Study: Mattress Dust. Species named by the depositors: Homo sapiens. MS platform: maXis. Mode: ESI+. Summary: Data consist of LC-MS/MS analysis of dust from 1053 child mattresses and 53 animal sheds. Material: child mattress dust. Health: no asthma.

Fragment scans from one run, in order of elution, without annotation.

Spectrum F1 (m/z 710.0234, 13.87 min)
    197.227;999

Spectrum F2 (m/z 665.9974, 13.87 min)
    309.279;999
    310.282;194
    311.296;985
    312.303;427
    662.549;288

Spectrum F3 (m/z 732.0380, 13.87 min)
    729.573;999

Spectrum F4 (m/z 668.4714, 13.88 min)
    309.274;33
    310.283;24
    311.294;54
    312.295;35
    668.472;999

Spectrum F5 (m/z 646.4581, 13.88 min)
    644.432;46
    646.458;999

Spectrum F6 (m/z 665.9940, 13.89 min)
    309.276;470
    311.294;999
    312.295;205
    313.303;245
    429.284;175
    662.531;367
    663.537;177

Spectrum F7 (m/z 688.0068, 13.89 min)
    197.225;637
    313.309;999
    431.287;576

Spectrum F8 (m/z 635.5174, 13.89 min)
    283.262;60
    311.291;46
    633.537;36
    635.519;999

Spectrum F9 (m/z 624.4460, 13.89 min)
    623.520;126
    624.447;999
    624.518;99
    624.946;686

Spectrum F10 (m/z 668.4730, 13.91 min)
    309.282;23
    311.294;79
    312.295;37
    668.473;999

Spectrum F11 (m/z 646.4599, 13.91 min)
    643.470;28
    644.435;35
    646.460;999

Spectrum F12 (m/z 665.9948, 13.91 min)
    309.276;679
    311.294;999
    312.295;218
    662.539;309
    663.547;172
    663.772;146
    664.107;247
